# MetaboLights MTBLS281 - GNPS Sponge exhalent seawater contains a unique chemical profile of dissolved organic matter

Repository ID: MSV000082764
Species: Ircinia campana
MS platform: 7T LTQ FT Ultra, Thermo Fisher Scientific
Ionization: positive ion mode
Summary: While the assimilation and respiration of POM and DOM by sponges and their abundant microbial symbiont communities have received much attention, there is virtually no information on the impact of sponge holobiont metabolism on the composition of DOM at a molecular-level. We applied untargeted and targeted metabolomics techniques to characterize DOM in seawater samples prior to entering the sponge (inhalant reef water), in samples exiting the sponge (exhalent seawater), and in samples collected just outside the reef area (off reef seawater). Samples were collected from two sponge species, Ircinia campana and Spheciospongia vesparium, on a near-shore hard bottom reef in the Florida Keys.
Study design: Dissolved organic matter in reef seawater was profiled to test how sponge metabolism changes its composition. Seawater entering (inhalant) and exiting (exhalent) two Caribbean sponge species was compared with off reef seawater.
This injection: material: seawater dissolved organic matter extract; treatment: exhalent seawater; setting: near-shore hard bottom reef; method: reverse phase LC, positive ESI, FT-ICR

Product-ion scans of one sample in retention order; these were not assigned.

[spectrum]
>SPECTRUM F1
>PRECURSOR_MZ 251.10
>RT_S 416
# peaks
{205.0422, 4}
{208.0736, 9}
{232.0233, 6}
{233.0554, 100}

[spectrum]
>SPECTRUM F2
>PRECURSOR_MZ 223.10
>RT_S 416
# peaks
{87.9334, 28}
{97.9584, 6}
{101.9382, 4}
{116.0055, 27}
{117.0266, 4}
{129.9672, 33}
{130.9642, 5}
{143.9995, 6}
{146.9123, 4}
{147.9544, 100}
{148.9984, 19}
{161.9359, 6}
{176.9946, 5}
{179.9789, 8}
{181.0903, 4}
{204.0825, 74}
{205.0503, 45}

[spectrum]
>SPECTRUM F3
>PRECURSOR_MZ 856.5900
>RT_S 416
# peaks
{508.2593, 6}
{696.2878, 15}
{715.1794, 7}
{748.3463, 10}
{762.2016, 9}
{778.6391, 7}
{794.5154, 7}
{811.5022, 23}
{812.4152, 22}
{819.9437, 13}
{820.5322, 12}
{824.2410, 13}
{825.6343, 5}
{834.1297, 10}
{838.2098, 100}
{839.1306, 14}
{839.6718, 6}
{840.2932, 11}

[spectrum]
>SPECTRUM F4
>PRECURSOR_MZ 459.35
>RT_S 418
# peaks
{370.4488, 4}
{395.1002, 6}
{397.1177, 11}
{398.1476, 15}
{400.1721, 5}
{404.9825, 5}
{413.1463, 5}
{413.9850, 8}
{414.4912, 5}
{415.3524, 15}
{416.2769, 5}
{423.1019, 16}
{424.0361, 7}
{440.3320, 5}
{441.1049, 100}
{442.2247, 43}
{449.6548, 9}
{450.2594, 5}

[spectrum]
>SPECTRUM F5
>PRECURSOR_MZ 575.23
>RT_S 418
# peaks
{511.2342, 5}
{512.2487, 4}
{513.1078, 5}
{521.3738, 7}
{528.2641, 5}
{529.0698, 7}
{530.2641, 5}
{531.2766, 15}
{538.6964, 8}
{539.9907, 5}
{543.1075, 9}
{544.2874, 5}
{556.1155, 23}
{557.1250, 100}
{558.1075, 31}
{559.3062, 5}
{562.9615, 4}
{566.3811, 7}

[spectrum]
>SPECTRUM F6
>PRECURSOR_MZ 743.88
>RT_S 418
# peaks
{330.0618, 13}
{544.3890, 9}
{561.3562, 11}
{565.0826, 10}
{663.3616, 17}
{665.3757, 9}
{682.3065, 12}
{689.3226, 19}
{690.7584, 12}
{697.2106, 9}
{699.2535, 18}
{706.8486, 21}
{708.1634, 16}
{710.9928, 8}
{712.9167, 11}
{715.3502, 12}
{725.2028, 99}
{726.1536, 100}

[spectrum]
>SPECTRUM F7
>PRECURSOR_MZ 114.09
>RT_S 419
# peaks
{68.9307, 22}
{71.9350, 4}
{78.8823, 73}
{95.9341, 100}
{96.9445, 24}

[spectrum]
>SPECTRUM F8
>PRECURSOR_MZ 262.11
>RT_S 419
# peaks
{216.0496, 11}
{218.1058, 7}
{220.0607, 9}
{227.0664, 13}
{230.0937, 4}
{234.1096, 4}
{243.0267, 6}
{244.1077, 100}
{244.9734, 23}

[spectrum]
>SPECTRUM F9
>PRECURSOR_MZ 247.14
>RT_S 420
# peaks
{173.0392, 5}
{187.0121, 9}
{188.1605, 4}
{201.0277, 33}
{202.2523, 13}
{203.2055, 22}
{204.1729, 8}
{205.0977, 12}
{219.1379, 29}
{228.1783, 6}
{229.1094, 100}
{230.0282, 18}
{233.0649, 21}
{234.2740, 4}

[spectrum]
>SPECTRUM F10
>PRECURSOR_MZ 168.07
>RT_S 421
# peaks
{86.0312, 6}
{97.9273, 5}
{122.0291, 4}
{123.9524, 6}
{125.9062, 100}
{138.0537, 10}
{140.0290, 8}
{149.9532, 41}
{150.8789, 5}

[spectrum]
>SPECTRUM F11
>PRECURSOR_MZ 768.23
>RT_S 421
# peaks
{375.0459, 6}
{473.7159, 8}
{502.9203, 5}
{504.4913, 7}
{622.1808, 5}
{640.1157, 5}
{665.8013, 6}
{667.4828, 9}
{697.2958, 7}
{708.0298, 6}
{715.2538, 11}
{720.7124, 8}
{724.3950, 29}
{725.3566, 6}
{733.2132, 12}
{749.1382, 10}
{750.0506, 100}
{758.7325, 18}

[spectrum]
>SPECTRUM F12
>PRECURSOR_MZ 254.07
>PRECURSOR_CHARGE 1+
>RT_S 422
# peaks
{87.9591, 100}
{101.9936, 20}
{113.9770, 9}
{115.9693, 16}
{129.9533, 36}
{144.0013, 5}
{147.9595, 60}
{157.9438, 7}
{162.0031, 54}
{169.9757, 22}
{176.0879, 7}
{179.9579, 45}
{190.1632, 4}
{211.9694, 6}
{220.0175, 6}
{235.0709, 7}
{236.0698, 30}

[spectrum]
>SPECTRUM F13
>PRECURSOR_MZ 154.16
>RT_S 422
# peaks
{97.9697, 11}
{108.9902, 100}
{111.9252, 8}
{126.0144, 5}
{135.9293, 9}

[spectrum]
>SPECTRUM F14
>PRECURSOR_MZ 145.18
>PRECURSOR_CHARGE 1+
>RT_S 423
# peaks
{56.9847, 7}
{85.8989, 5}
{87.9720, 100}
{88.8951, 59}
{98.9393, 15}
{102.8626, 16}
{103.9357, 9}
{116.9597, 9}
{126.8904, 36}

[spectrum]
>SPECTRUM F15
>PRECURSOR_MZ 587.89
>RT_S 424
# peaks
{456.8210, 6}
{523.5067, 6}
{525.1605, 12}
{526.0992, 11}
{534.9260, 11}
{543.2599, 15}
{544.1219, 14}
{544.7581, 5}
{551.2189, 5}
{552.0950, 18}
{553.1088, 8}
{556.1420, 6}
{564.7677, 7}
{568.5880, 7}
{569.1573, 100}
{570.1439, 87}
{571.0056, 14}
{578.1514, 5}

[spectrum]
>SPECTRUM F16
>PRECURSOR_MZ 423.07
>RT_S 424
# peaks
{358.9444, 4}
{361.1250, 7}
{362.1884, 7}
{363.2356, 6}
{376.2534, 8}
{377.1037, 9}
{378.1406, 14}
{379.1646, 12}
{386.2899, 4}
{387.1857, 11}
{404.0862, 47}
{405.1198, 100}
{406.1893, 17}
{413.7458, 8}

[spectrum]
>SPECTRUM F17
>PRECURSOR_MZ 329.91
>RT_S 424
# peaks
{166.0949, 7}
{229.1477, 8}
{262.0914, 7}
{266.0914, 7}
{268.0630, 10}
{269.9796, 8}
{283.1571, 11}
{284.0667, 18}
{285.1056, 15}
{286.2466, 20}
{287.1218, 7}
{294.0438, 16}
{298.0750, 7}
{302.1243, 11}
{311.0854, 65}
{312.1339, 100}
{313.0583, 18}
{321.0442, 9}

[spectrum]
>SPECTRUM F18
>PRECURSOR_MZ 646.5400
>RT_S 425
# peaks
{278.1490, 5}
{418.1616, 5}
{467.2029, 7}
{534.1584, 6}
{556.3592, 5}
{558.0789, 5}
{584.2265, 10}
{585.2413, 6}
{587.1837, 10}
{592.2473, 5}
{601.0942, 8}
{602.1623, 17}
{603.3671, 10}
{610.0507, 28}
{610.9504, 19}
{628.1101, 100}
{629.0850, 52}
{636.9126, 7}

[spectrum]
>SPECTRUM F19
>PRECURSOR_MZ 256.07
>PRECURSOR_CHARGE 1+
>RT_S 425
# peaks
{87.9134, 88}
{88.9072, 20}
{101.9250, 26}
{116.0555, 15}
{129.9888, 28}
{148.0071, 32}
{149.0717, 17}
{149.9690, 93}
{161.9851, 28}
{163.9861, 27}
{170.0467, 17}
{180.0244, 17}
{180.9529, 19}
{181.9948, 100}
{209.1192, 15}
{210.0889, 17}
{237.0822, 44}
{238.0766, 90}

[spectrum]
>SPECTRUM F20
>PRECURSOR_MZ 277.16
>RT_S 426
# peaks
{177.1609, 5}
{217.0964, 5}
{231.0804, 14}
{232.0181, 7}
{233.1122, 12}
{235.1214, 6}
{249.0903, 6}
{258.2477, 6}
{259.1071, 100}
{260.1844, 12}

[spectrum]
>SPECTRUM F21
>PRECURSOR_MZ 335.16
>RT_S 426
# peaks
{245.1925, 5}
{261.0639, 4}
{263.0731, 4}
{271.1838, 5}
{273.1204, 10}
{274.2494, 6}
{275.1314, 6}
{289.1591, 12}
{290.1066, 8}
{291.0565, 14}
{292.0459, 5}
{299.0477, 13}
{303.0753, 9}
{307.2684, 7}
{316.1894, 9}
{317.1371, 100}
{318.1208, 26}
{326.1001, 5}

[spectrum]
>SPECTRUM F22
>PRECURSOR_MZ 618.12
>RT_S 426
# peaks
{538.1944, 9}
{539.1123, 6}
{543.2619, 9}
{555.2444, 11}
{556.2075, 9}
{558.3911, 8}
{563.6827, 7}
{572.0931, 8}
{573.2232, 12}
{574.1493, 19}
{582.1752, 28}
{582.8774, 10}
{595.0985, 7}
{599.2839, 60}
{600.0917, 100}
{601.1086, 24}
{608.9444, 7}
{609.8455, 12}

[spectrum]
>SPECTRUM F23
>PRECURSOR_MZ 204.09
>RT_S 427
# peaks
{125.9192, 22}
{130.0271, 11}
{134.9823, 10}
{137.9762, 4}
{144.0434, 8}
{158.1189, 5}
{162.0779, 8}
{168.0533, 20}
{169.0656, 24}
{176.0757, 8}
{186.0606, 100}
{187.0193, 13}
{189.1704, 4}

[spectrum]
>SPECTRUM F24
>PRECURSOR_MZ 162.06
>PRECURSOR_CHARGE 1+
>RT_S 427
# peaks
{118.8930, 36}
{119.8680, 100}
{143.9656, 6}

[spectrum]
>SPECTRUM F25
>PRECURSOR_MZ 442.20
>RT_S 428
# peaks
{396.0778, 4}
{397.1310, 4}
{398.0728, 6}
{406.1492, 13}
{407.0709, 7}
{423.2103, 30}
{424.1116, 100}
{425.1466, 15}
{433.3864, 6}

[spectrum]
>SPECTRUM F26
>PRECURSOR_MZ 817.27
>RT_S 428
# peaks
{436.0777, 10}
{515.5479, 10}
{577.4114, 14}
{659.3858, 16}
{695.1107, 14}
{736.9194, 11}
{737.9241, 10}
{754.9756, 12}
{756.8284, 20}
{758.3038, 23}
{773.1312, 13}
{780.9670, 19}
{781.5920, 26}
{795.1832, 15}
{798.5561, 68}
{799.2035, 100}
{800.4315, 40}
{807.6595, 16}

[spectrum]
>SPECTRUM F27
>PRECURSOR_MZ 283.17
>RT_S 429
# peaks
{88.8711, 57}
{133.0432, 100}
{177.0012, 88}
{195.2099, 28}
{210.1838, 4}
{221.0085, 10}
{223.0035, 6}
{223.9691, 5}
{237.1546, 15}
{239.1136, 26}
{247.1711, 7}
{251.0907, 4}
{255.1711, 6}
{264.1112, 10}
{265.0980, 75}
{266.0110, 14}

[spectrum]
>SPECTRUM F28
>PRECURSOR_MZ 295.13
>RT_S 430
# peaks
{120.0146, 18}
{166.0087, 100}
{249.0948, 5}
{251.0984, 5}
{276.1682, 12}
{277.0544, 29}
{278.1131, 12}

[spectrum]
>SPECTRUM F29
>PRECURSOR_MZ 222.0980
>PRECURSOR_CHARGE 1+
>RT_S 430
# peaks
{87.9378, 8}
{98.0367, 13}
{116.0290, 36}
{130.0011, 46}
{144.0681, 13}
{148.0278, 25}
{204.0356, 100}

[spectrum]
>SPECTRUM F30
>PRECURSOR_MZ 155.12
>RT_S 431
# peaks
{72.9008, 100}
{94.9397, 15}
{97.0509, 5}
{98.9533, 5}
{108.9961, 17}
{109.9029, 13}
{110.9148, 4}
{112.9548, 6}
{113.9967, 10}
{126.9838, 13}
{136.9268, 34}
{138.0587, 7}

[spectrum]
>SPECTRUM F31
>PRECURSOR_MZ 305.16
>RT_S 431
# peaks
{146.0905, 10}
{178.0097, 4}
{190.1664, 4}
{206.0172, 9}
{243.1108, 7}
{244.1581, 6}
{245.0686, 6}
{246.1199, 7}
{258.0871, 6}
{259.0341, 20}
{260.1447, 15}
{261.0766, 19}
{262.0657, 16}
{269.0817, 7}
{276.9533, 7}
{286.1257, 31}
{287.0581, 100}
{288.1454, 30}

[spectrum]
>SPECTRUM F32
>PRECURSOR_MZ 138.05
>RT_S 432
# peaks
{68.9923, 4}
{70.0089, 4}
{72.0635, 9}
{81.0364, 6}
{82.0412, 14}
{94.9832, 11}
{95.8867, 100}
{96.8979, 32}
{108.9785, 15}
{110.0107, 29}
{110.9903, 11}
{119.8716, 43}
{121.0502, 20}

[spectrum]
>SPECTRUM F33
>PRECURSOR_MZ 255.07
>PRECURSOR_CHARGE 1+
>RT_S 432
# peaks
{87.9577, 100}
{88.8719, 13}
{101.9921, 40}
{115.9695, 13}
{129.9862, 37}
{148.0472, 54}
{162.0517, 43}
{163.0253, 15}
{170.0282, 18}
{179.9403, 53}
{181.1270, 17}
{195.1255, 11}
{208.0710, 22}
{209.0215, 15}
{212.0266, 13}
{222.0484, 27}
{236.0299, 57}
{237.0694, 92}

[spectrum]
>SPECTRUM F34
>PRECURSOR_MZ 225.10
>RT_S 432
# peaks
{87.9499, 6}
{97.9903, 17}
{116.0441, 34}
{116.9994, 8}
{129.9718, 23}
{130.9609, 6}
{131.9563, 21}
{143.9924, 6}
{146.0444, 7}
{148.0354, 12}
{148.9514, 6}
{149.9832, 15}
{150.9508, 5}
{179.0809, 4}
{206.0483, 100}
{206.9706, 42}

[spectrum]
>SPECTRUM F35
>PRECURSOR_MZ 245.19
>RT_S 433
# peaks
{85.9539, 74}
{171.0922, 5}
{184.9744, 17}
{186.1458, 5}
{189.1686, 15}
{191.1538, 9}
{198.9920, 17}
{200.0316, 14}
{200.9722, 10}
{202.1995, 9}
{202.9647, 6}
{213.0444, 7}
{217.1456, 27}
{218.1175, 8}
{227.0600, 100}
{228.0093, 30}
{230.1672, 6}
{236.2767, 7}

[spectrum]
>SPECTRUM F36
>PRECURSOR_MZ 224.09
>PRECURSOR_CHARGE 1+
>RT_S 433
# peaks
{87.9489, 8}
{98.0002, 16}
{98.9902, 6}
{116.0407, 38}
{117.0134, 15}
{129.9619, 29}
{131.0001, 22}
{131.9330, 17}
{144.0019, 7}
{145.0384, 9}
{145.9707, 6}
{147.9780, 17}
{148.9811, 13}
{150.0322, 14}
{205.0847, 78}
{206.0325, 100}

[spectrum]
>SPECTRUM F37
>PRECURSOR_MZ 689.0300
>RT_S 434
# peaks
{378.8429, 8}
{512.9774, 6}
{599.5607, 14}
{600.4652, 9}
{609.1238, 7}
{626.1158, 11}
{626.9756, 16}
{628.2911, 9}
{635.1094, 9}
{643.0581, 9}
{644.0853, 21}
{645.3063, 17}
{652.3076, 26}
{653.3005, 15}
{670.2562, 81}
{671.2220, 100}
{672.1639, 10}
{672.7198, 6}

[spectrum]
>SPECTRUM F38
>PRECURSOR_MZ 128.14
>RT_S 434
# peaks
{72.0618, 13}
{82.9179, 100}
{85.8876, 41}
{87.0614, 11}
{96.0209, 7}
{99.9206, 56}
{100.9983, 21}
{110.0014, 29}
{110.9278, 91}

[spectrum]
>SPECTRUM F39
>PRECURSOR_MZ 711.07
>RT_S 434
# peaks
{401.3362, 7}
{599.7991, 7}
{619.1619, 15}
{629.2434, 6}
{630.0009, 9}
{635.3303, 6}
{647.2231, 10}
{648.2963, 14}
{666.1011, 16}
{667.3432, 11}
{674.6867, 14}
{675.4404, 7}
{692.0797, 80}
{693.0726, 100}
{694.0582, 9}
{701.4838, 16}
{702.1016, 15}
{703.4100, 6}

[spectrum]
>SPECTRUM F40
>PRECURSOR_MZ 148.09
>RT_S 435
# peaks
{57.9269, 6}
{69.9575, 7}
{72.9348, 12}
{88.0449, 49}
{105.1251, 4}
{114.9719, 10}
{120.0044, 4}
{120.8792, 4}
{129.9474, 100}
{131.0650, 6}

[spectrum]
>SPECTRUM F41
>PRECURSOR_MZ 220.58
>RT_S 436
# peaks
{160.0609, 7}
{160.9898, 8}
{162.0646, 4}
{162.9413, 16}
{173.9866, 12}
{174.9499, 11}
{176.0316, 11}
{177.0071, 8}
{178.0372, 18}
{178.9758, 9}
{188.2005, 5}
{191.1202, 5}
{192.1604, 12}
{193.0656, 7}
{202.0965, 100}
{203.0854, 95}
{204.0532, 6}
{205.0715, 5}

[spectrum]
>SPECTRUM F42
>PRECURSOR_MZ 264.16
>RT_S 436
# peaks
{143.1637, 4}
{164.1225, 5}
{190.1583, 5}
{191.0734, 5}
{202.0365, 8}
{204.1644, 10}
{218.1503, 16}
{220.1566, 13}
{222.1432, 6}
{228.0056, 6}
{232.1310, 7}
{236.0402, 6}
{246.0956, 100}
{247.0941, 11}
{255.0019, 5}

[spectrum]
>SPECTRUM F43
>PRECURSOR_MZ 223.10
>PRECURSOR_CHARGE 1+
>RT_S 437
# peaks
{87.9641, 8}
{98.0426, 16}
{116.0598, 37}
{117.0342, 4}
{130.0056, 43}
{130.9545, 5}
{144.0459, 11}
{147.9734, 27}
{204.0642, 100}
{204.9943, 25}

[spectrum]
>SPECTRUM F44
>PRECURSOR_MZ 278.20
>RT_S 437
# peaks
{156.0881, 8}
{174.1030, 100}
{236.1126, 26}
{260.1233, 16}

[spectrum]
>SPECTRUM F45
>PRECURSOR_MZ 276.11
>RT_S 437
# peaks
{172.0887, 15}
{216.1604, 8}
{217.1419, 5}
{218.0297, 4}
{230.1114, 12}
{231.1064, 7}
{232.0915, 23}
{234.1382, 16}
{240.0868, 7}
{248.1859, 9}
{257.1064, 8}
{258.1030, 100}
{259.1506, 13}

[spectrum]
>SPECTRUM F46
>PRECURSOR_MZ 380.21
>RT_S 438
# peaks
{292.0995, 12}
{318.1606, 10}
{320.2214, 5}
{321.0587, 4}
{334.1640, 50}
{335.1512, 8}
{336.1584, 18}
{344.1602, 14}
{345.0630, 5}
{348.1898, 6}
{362.1477, 100}
{363.0826, 20}

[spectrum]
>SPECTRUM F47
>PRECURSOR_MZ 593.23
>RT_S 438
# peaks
{529.2164, 6}
{531.1871, 11}
{533.1602, 5}
{534.8762, 4}
{548.2642, 5}
{549.2010, 16}
{556.0844, 6}
{557.0303, 13}
{557.8129, 5}
{561.2195, 6}
{565.9561, 5}
{574.2663, 15}
{575.1003, 100}
{576.1729, 21}
{583.9031, 10}
{584.9778, 5}

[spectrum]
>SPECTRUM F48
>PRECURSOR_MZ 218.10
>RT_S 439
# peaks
{88.0077, 8}
{100.0340, 5}
{125.9697, 18}
{138.0398, 8}
{156.1093, 16}
{159.0756, 6}
{160.1671, 7}
{167.9931, 59}
{172.1564, 13}
{174.0999, 54}
{176.0242, 20}
{177.0173, 10}
{186.0431, 40}
{190.1122, 20}
{200.0304, 100}
{201.1886, 16}
{203.2542, 9}
{209.2474, 7}

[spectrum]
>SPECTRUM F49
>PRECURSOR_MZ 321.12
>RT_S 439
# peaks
{257.1666, 5}
{259.1779, 9}
{261.2048, 11}
{275.1161, 16}
{276.1600, 4}
{277.0575, 15}
{285.2170, 5}
{289.1595, 5}
{291.1253, 4}
{293.0744, 5}
{302.3130, 5}
{303.1212, 100}
{304.1831, 15}
{312.0020, 4}

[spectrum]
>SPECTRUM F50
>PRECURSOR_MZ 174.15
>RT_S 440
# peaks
{97.9374, 10}
{116.0308, 9}
{138.0681, 5}
{155.9568, 100}

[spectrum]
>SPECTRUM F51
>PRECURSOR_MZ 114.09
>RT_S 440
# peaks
{68.9212, 14}
{71.0002, 5}
{71.9072, 5}
{72.8945, 89}
{78.8805, 66}
{83.9931, 5}
{86.0724, 4}
{95.9942, 100}
{96.9351, 40}

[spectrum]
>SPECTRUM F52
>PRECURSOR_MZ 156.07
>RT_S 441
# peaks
{69.0064, 5}
{73.0280, 33}
{73.9405, 4}
{81.0396, 6}
{96.0297, 13}
{96.9279, 9}
{98.0191, 12}
{109.9447, 25}
{113.8964, 100}
{127.8931, 22}
{137.8961, 67}
{138.9782, 7}

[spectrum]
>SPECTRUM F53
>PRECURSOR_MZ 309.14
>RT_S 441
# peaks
{247.1076, 5}
{262.1322, 4}
{263.0855, 6}
{264.1669, 6}
{265.0853, 100}
{273.1818, 4}
{290.1865, 20}
{291.0912, 57}
{292.1902, 7}

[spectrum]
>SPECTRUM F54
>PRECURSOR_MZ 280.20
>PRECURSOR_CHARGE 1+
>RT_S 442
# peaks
{156.0880, 8}
{157.0288, 9}
{174.0834, 75}
{175.0974, 100}
{176.0686, 63}
{234.0701, 4}
{236.0932, 10}
{237.0857, 25}
{238.1514, 31}
{252.1454, 4}
{261.0623, 4}
{262.1183, 38}

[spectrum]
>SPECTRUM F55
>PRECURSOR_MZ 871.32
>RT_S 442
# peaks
{384.2667, 17}
{456.2252, 18}
{657.7963, 24}
{668.2451, 16}
{773.0642, 16}
{816.8482, 29}
{825.0323, 15}
{827.1860, 22}
{828.4073, 17}
{835.6177, 16}
{838.7090, 34}
{839.2093, 24}
{852.2639, 44}
{852.7882, 100}
{853.3040, 70}
{853.9246, 22}
{854.4559, 22}
{861.7015, 38}

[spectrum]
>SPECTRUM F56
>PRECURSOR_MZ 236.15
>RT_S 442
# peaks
{156.0943, 14}
{174.1110, 100}
{176.0587, 4}
{190.0345, 6}
{192.1570, 50}
{218.1750, 65}
{219.1797, 4}

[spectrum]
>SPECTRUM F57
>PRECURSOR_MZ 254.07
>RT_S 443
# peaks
{87.9764, 72}
{102.0402, 36}
{114.0103, 14}
{116.0663, 9}
{129.9316, 25}
{148.0094, 34}
{155.0484, 8}
{162.0397, 29}
{169.9691, 20}
{179.9263, 58}
{196.1225, 7}
{208.1230, 18}
{209.0353, 7}
{212.0668, 8}
{226.1028, 7}
{235.1076, 34}
{236.0790, 100}
{237.1060, 11}

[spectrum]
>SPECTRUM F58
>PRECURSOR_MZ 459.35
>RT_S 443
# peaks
{329.1973, 4}
{340.9250, 4}
{397.1025, 10}
{398.1452, 6}
{400.2176, 7}
{413.2077, 12}
{414.1150, 11}
{415.0766, 18}
{416.1804, 17}
{423.1676, 13}
{424.1766, 10}
{441.0734, 100}
{442.0818, 52}
{443.1614, 7}
{450.0309, 13}

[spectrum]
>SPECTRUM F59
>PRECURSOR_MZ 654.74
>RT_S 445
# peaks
{565.2299, 5}
{592.2173, 4}
{593.1750, 8}
{601.3380, 8}
{608.1964, 5}
{609.1333, 8}
{610.1110, 13}
{611.3736, 13}
{618.2426, 11}
{619.0095, 14}
{623.4738, 10}
{626.2560, 4}
{635.6215, 4}
{636.1908, 100}
{637.1689, 61}
{638.2068, 7}
{645.9449, 5}
{646.5696, 4}

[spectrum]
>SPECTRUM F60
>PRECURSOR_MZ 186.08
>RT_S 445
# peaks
{125.9586, 23}
{127.0473, 10}
{129.9932, 6}
{137.8880, 5}
{140.1246, 8}
{141.9519, 15}
{143.9890, 23}
{154.1357, 7}
{158.1624, 7}
{168.0231, 100}
{169.0516, 4}

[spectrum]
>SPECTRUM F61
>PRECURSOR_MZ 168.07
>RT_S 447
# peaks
{98.0810, 5}
{122.1430, 5}
{123.8805, 10}
{125.9470, 100}
{137.9663, 11}
{139.8771, 20}
{150.0059, 47}
{151.0353, 7}

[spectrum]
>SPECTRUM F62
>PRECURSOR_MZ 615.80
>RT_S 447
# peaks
{499.2921, 6}
{526.2772, 6}
{536.1993, 7}
{553.2599, 8}
{554.4776, 6}
{556.3829, 5}
{562.2200, 5}
{569.0596, 12}
{570.2299, 6}
{571.2307, 30}
{572.1375, 16}
{579.1420, 19}
{580.0641, 18}
{583.1627, 5}
{592.6830, 6}
{597.1243, 98}
{598.1408, 100}
{606.6079, 11}

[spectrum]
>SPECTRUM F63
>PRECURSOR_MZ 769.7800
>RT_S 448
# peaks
{531.3268, 11}
{627.6199, 8}
{640.2572, 8}
{679.5341, 8}
{681.3278, 10}
{683.2054, 12}
{702.8071, 8}
{707.4216, 8}
{708.2702, 12}
{715.0206, 16}
{725.2466, 20}
{726.2687, 23}
{733.2421, 19}
{733.9987, 8}
{738.5579, 8}
{751.1748, 100}
{752.0594, 79}
{760.3147, 16}

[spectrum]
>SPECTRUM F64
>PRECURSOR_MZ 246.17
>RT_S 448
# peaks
{183.0247, 7}
{184.1794, 6}
{186.0492, 14}
{187.1580, 5}
{190.0774, 7}
{200.1835, 17}
{200.9915, 5}
{202.1431, 6}
{204.2579, 9}
{209.9891, 5}
{211.1528, 6}
{213.9537, 6}
{214.9532, 6}
{218.1146, 19}
{227.9781, 100}
{229.0661, 20}
{231.2474, 5}
{236.9609, 7}

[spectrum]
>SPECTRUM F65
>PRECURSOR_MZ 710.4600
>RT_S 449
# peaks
{565.6857, 6}
{630.2640, 6}
{648.1562, 13}
{650.0079, 5}
{656.7049, 7}
{664.4114, 5}
{665.1868, 8}
{666.3682, 15}
{672.8860, 8}
{673.9158, 11}
{674.8723, 17}
{678.7355, 5}
{687.8682, 7}
{692.0935, 100}
{693.0019, 36}
{694.9290, 6}
{700.7203, 7}
{701.4116, 10}

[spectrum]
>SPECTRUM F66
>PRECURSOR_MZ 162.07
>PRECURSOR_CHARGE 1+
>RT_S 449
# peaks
{118.9221, 37}
{119.8405, 100}
{137.9695, 6}

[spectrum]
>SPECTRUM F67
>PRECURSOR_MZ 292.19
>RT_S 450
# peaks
{172.9565, 5}
{192.9504, 4}
{215.2086, 6}
{229.1080, 9}
{230.0503, 5}
{232.1102, 6}
{233.1747, 8}
{246.1864, 16}
{247.0868, 11}
{248.2031, 19}
{256.1243, 7}
{257.1260, 11}
{263.2427, 4}
{264.0588, 6}
{273.0830, 6}
{274.0800, 100}
{275.1419, 25}
{292.1935, 32}

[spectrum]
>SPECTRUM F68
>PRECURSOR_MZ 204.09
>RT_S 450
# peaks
{125.9143, 44}
{130.0758, 4}
{137.9846, 10}
{157.9844, 7}
{162.0340, 8}
{168.0061, 28}
{172.0542, 4}
{176.1130, 10}
{186.0172, 100}

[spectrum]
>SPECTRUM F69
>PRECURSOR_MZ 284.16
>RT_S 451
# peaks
{170.0744, 7}
{222.1605, 6}
{224.1465, 8}
{240.1622, 17}
{248.0489, 13}
{265.1072, 5}
{266.1607, 100}
{267.1244, 6}

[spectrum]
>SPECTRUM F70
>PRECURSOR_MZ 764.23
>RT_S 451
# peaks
{367.6627, 9}
{368.2945, 10}
{532.3013, 8}
{659.2610, 7}
{662.8361, 8}
{684.5096, 7}
{702.5319, 14}
{710.1367, 20}
{711.1100, 13}
{714.8806, 8}
{720.0195, 45}
{720.6470, 7}
{728.1033, 16}
{732.0715, 9}
{736.8284, 8}
{746.1675, 100}
{747.1550, 31}
{754.3996, 6}

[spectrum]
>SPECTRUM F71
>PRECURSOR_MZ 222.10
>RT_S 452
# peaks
{87.9277, 13}
{98.0180, 12}
{115.9885, 24}
{129.9941, 33}
{144.0135, 10}
{147.9735, 56}
{162.0042, 4}
{179.9984, 6}
{203.0747, 7}
{204.0750, 100}

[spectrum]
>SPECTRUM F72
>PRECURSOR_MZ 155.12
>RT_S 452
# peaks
{72.9155, 100}
{92.9257, 6}
{94.9144, 12}
{98.9040, 11}
{108.9675, 16}
{110.8586, 5}
{111.9400, 6}
{112.9322, 5}
{113.8455, 29}
{126.8976, 16}
{137.0098, 71}
{138.0035, 6}

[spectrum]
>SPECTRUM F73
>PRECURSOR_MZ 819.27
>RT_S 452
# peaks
{455.4490, 4}
{580.2379, 5}
{592.3598, 5}
{602.7626, 5}
{620.1429, 7}
{673.3661, 9}
{737.4066, 10}
{739.2698, 9}
{757.9733, 4}
{758.8068, 5}
{774.2678, 13}
{775.3633, 10}
{783.2440, 9}
{787.4969, 6}
{796.4252, 5}
{800.2433, 15}
{801.1279, 100}
{802.0568, 12}

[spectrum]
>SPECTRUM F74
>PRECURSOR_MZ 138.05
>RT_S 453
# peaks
{57.9543, 4}
{96.0322, 85}
{97.0029, 27}
{98.0576, 4}
{100.0349, 4}
{109.9810, 45}
{119.8990, 100}
{121.0067, 23}
